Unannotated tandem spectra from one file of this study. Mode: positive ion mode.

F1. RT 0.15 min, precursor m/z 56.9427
strong (>30%): 55.9348
medium (5-30%): 56.9425 56.9652
weak (<5%): 55.9884 56.0496 57.0442

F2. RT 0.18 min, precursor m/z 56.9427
strong (>30%): 55.9346
medium (5-30%): 56.9422 56.9645
weak (<5%): 56.0494 56.9940

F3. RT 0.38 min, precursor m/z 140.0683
strong (>30%): 54.9474 83.9301
medium (5-30%): 51.9415 57.9350 67.9351 70.9402 95.9726 96.0784 98.9358 121.9535 126.9387 140.0658

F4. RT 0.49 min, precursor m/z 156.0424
strong (>30%): 52.9417 67.9345 68.9356 83.9296 96.9355
medium (5-30%): 52.9655 110.9153

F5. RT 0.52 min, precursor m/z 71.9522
strong (>30%): 55.9338 57.0569 71.9515
medium (5-30%): 42.0334 43.9512 55.9564 56.0512 56.6178
weak (<5%): 56.2231

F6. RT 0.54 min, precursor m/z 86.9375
strong (>30%): 42.9668 69.9332 70.9420
medium (5-30%): 44.0501 53.9397 55.9355 56.9418 58.9404

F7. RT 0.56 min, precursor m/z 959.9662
strong (>30%): 959.9614
medium (5-30%): 923.5571

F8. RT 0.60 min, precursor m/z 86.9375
strong (>30%): 42.9660 69.9341 70.9427
medium (5-30%): 41.0393 43.0187 43.0556 53.9389 55.9338

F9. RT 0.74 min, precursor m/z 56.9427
strong (>30%): 55.9347 56.9424
medium (5-30%): 56.9647
weak (<5%): 56.0484

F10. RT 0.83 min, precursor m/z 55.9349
strong (>30%): 55.9348
medium (5-30%): 41.0269 49.9886

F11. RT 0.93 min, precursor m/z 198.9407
strong (>30%): 84.9599 124.9384
medium (5-30%): 41.4396

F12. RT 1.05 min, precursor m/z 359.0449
strong (>30%): 269.0461 359.0432
medium (5-30%): 96.9223 100.9145 114.8915 134.0204 146.0166 160.0345 177.0607 199.9902 204.0255 255.0344 301.0360 315.0518
weak (<5%): 205.0256 270.0521 301.2316 316.0569

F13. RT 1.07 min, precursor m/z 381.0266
strong (>30%): 199.9902 381.0255
medium (5-30%): 80.9467 104.1041 132.0048 189.0602 226.0069 255.0278 309.0367 321.0088 323.0160 335.0178 337.0286
weak (<5%): 254.8194 256.0374 269.0463 309.0085 322.9396

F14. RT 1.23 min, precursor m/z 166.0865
strong (>30%): 58.0647 166.0827
medium (5-30%): 122.0918

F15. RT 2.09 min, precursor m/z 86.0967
strong (>30%): 41.0315 44.0423 56.0413 57.0492
medium (5-30%): 42.0266 58.0570 69.0608 70.0562

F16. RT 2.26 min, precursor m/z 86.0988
strong (>30%): 41.0334 43.0489 44.0440 57.0512
medium (5-30%): 42.0284 56.0433

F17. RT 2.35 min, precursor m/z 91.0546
strong (>30%): 65.0329
medium (5-30%): 41.0339 63.0171
weak (<5%): 51.0179

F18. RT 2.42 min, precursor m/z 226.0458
strong (>30%): 87.0398 95.0546 113.0718 117.9804 118.9874
medium (5-30%): 70.0580 72.9307 83.0602 97.0674 99.0356 113.1097

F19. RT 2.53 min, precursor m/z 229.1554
strong (>30%): 70.0621 142.0823
medium (5-30%): 58.0626 60.0780 114.0514 124.0718 170.0768
weak (<5%): 59.0703

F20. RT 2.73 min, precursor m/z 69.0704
strong (>30%): 41.0392
medium (5-30%): 53.0390
weak (<5%): 42.0353

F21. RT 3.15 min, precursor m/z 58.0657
strong (>30%): 42.0345 43.0423 58.0656
medium (5-30%): 41.0392

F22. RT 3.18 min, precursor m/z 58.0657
strong (>30%): 41.0394 42.0346 43.0426 58.0655
medium (5-30%): 56.0494

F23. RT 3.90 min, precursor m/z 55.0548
strong (>30%): 40.0313 53.0394

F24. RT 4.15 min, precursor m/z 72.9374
strong (>30%): 55.9350 72.9369
medium (5-30%): 42.0342 44.9801 55.0553 55.9568 56.0577 57.0577 58.0608
weak (<5%): 44.9922

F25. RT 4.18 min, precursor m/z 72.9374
strong (>30%): 55.9348 72.9376
medium (5-30%): 42.0348 43.0175 44.9805 55.0539 56.0502 56.9657 57.0579

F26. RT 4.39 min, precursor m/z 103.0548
strong (>30%): 77.0280
medium (5-30%): 51.0139

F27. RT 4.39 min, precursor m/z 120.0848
strong (>30%): 77.0282 103.0432
medium (5-30%): 91.0431 93.0586

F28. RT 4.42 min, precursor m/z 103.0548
strong (>30%): 77.0273
medium (5-30%): 51.0133

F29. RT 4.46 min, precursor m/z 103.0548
strong (>30%): 77.0273
medium (5-30%): 51.0133

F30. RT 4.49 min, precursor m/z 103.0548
strong (>30%): 77.0271
medium (5-30%): 51.0130

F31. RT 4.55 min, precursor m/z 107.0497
strong (>30%): 77.0272 79.0427
medium (5-30%): 51.0132

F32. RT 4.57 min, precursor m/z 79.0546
strong (>30%): 51.0131 77.0271
medium (5-30%): 53.0288

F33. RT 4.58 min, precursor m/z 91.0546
strong (>30%): 65.0278
medium (5-30%): 41.0298 51.0134 63.0120

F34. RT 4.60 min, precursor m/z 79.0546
strong (>30%): 51.0132 77.0272
medium (5-30%): 53.0289

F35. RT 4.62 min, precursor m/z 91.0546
strong (>30%): 65.0280
medium (5-30%): 41.0297 51.0133 63.0122

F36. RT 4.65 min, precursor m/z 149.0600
strong (>30%): 77.0272 79.0428 103.0418
medium (5-30%): 91.0420 93.0577 107.0368

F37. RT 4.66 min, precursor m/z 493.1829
strong (>30%): 120.0676 166.0726
medium (5-30%): 152.0571
weak (<5%): 167.0762

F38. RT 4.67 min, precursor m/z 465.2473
strong (>30%): 120.0676 129.0894 147.0997 172.0583 294.1671 319.1270 351.1902 448.2068
medium (5-30%): 84.0687 130.0722 144.0628 260.0892 274.1043 276.1573 291.1297 301.1183 430.1967 449.2103

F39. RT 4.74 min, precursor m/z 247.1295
strong (>30%): 72.0702 84.0332
medium (5-30%): 55.0446 118.0741 130.0367 156.0882 184.0832
weak (<5%): 230.0889

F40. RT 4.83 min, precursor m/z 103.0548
strong (>30%): 77.0373
medium (5-30%): 51.0219 103.0524

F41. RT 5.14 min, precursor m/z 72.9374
strong (>30%): 55.9350 72.9375
medium (5-30%): 44.9974 55.0545 56.9660 57.0573

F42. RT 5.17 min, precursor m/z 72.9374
strong (>30%): 55.9348 57.0578 72.9371
medium (5-30%): 40.0264 42.0342 55.0542 55.9562 56.0496 58.0607
weak (<5%): 43.0363 44.0504

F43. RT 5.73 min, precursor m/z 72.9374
strong (>30%): 55.9345 72.9368
medium (5-30%): 42.0349 43.0294 44.9970 55.0548 58.0615
weak (<5%): 57.0580

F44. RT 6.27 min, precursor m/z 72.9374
strong (>30%): 55.9351 72.9375
medium (5-30%): 56.0501 57.0570 58.0598
weak (<5%): 44.9805 44.9978 55.0552 55.9561 56.9652

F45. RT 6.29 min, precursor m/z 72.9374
strong (>30%): 55.9352 72.9375
medium (5-30%): 42.0340 56.9669 57.0586
weak (<5%): 55.0538

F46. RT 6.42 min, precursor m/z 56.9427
strong (>30%): 56.9421
medium (5-30%): 42.0347
weak (<5%): 41.0255 42.0084

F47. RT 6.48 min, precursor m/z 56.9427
strong (>30%): 56.9427
medium (5-30%): 42.0348 43.0175
weak (<5%): 41.0243 42.0214 54.9367

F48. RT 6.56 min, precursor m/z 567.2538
strong (>30%): 110.0689 155.0791 166.0625 206.9427 241.9754 244.2256 324.1660 331.1217 336.1207 352.1611 353.1555 391.0190 460.4225 473.1806 480.2205 493.2343 525.3868 567.2555

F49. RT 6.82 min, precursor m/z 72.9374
strong (>30%): 55.9349 72.9372
medium (5-30%): 44.9970 57.0583
weak (<5%): 42.0340 45.0175 55.0549 56.0565 58.0607

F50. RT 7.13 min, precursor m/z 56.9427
strong (>30%): 56.9403
medium (5-30%): 40.9693 42.0352 53.0376

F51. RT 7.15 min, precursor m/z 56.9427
strong (>30%): 56.9419
medium (5-30%): 42.0334
weak (<5%): 41.0399

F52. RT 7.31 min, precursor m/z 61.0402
strong (>30%): 44.0135
medium (5-30%): 43.0187 43.0285

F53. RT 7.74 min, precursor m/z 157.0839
strong (>30%): 43.0137 52.9480 55.9572 56.9650 72.9605 72.9860 87.0011 96.9376 100.9695
medium (5-30%): 43.9546 56.9437 83.9293 94.9582 97.0106 110.9981 111.0741 130.0653 141.0208

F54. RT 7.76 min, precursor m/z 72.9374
strong (>30%): 55.9348 72.9373
medium (5-30%): 55.0546 56.0493 57.0573
weak (<5%): 53.9395

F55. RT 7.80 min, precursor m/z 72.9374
strong (>30%): 55.9346 72.9373
medium (5-30%): 55.0545 57.0579
weak (<5%): 44.9976 45.0343

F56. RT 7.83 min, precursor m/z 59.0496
strong (>30%): 41.0387 43.0185
medium (5-30%): 41.9448 43.9836 59.0498

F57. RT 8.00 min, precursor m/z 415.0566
strong (>30%): 138.0659 415.0532
medium (5-30%): 187.0723 191.0764 191.0902 227.0273 297.0837 338.9999 353.0106 372.0462
weak (<5%): 108.0522 174.9708 183.1438 227.0597 234.9860 285.0438 342.1710 368.7919

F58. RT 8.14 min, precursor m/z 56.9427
strong (>30%): 56.9427
medium (5-30%): 42.0345

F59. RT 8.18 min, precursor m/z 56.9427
strong (>30%): 56.9426
medium (5-30%): 41.0401
weak (<5%): 42.0330

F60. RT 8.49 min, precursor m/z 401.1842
strong (>30%): 183.0691 227.0590
medium (5-30%): 96.9954 99.0110 125.0269 155.0372 169.0179 169.0798 215.0504 227.1219 271.1113
weak (<5%): 187.0549

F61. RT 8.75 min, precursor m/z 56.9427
strong (>30%): 56.9427
medium (5-30%): 42.0336

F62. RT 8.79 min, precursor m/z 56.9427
strong (>30%): 56.9424
weak (<5%): 42.0331

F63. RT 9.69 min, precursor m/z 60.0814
strong (>30%): 44.0501 45.0577
medium (5-30%): 60.0813

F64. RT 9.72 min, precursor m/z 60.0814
strong (>30%): 44.0502 45.0578
medium (5-30%): 60.0816

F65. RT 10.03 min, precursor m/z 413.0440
strong (>30%): 325.0630
medium (5-30%): 105.0337 118.0649 189.9945 268.0419 326.0663

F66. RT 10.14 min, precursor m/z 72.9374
strong (>30%): 55.9347 72.9372
medium (5-30%): 44.9977 55.9571 56.9651 57.0575

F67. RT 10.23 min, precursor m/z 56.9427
strong (>30%): 56.9422
medium (5-30%): 42.0340 43.0193

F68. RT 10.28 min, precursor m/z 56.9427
strong (>30%): 55.9349 56.9654
medium (5-30%): 56.0498 56.9424
weak (<5%): 57.0531

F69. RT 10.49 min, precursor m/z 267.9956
strong (>30%): 163.0065
medium (5-30%): 147.0118 147.9833

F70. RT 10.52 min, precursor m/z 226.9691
strong (>30%): 147.0118 147.9829 163.0063

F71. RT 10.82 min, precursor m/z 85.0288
strong (>30%): 40.9705 55.9347 56.9426
medium (5-30%): 44.9973 57.0333 85.0281
weak (<5%): 56.9642

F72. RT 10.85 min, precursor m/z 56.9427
strong (>30%): 56.9418
medium (5-30%): 42.0339

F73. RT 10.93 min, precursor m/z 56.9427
strong (>30%): 56.9423
medium (5-30%): 42.0332

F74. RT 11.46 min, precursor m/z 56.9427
strong (>30%): 56.9427
weak (<5%): 41.0268

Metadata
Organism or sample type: Homo sapiens
Mass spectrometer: 6545 Q-TOF LC/MS
This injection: dose: 20 uL injection
Data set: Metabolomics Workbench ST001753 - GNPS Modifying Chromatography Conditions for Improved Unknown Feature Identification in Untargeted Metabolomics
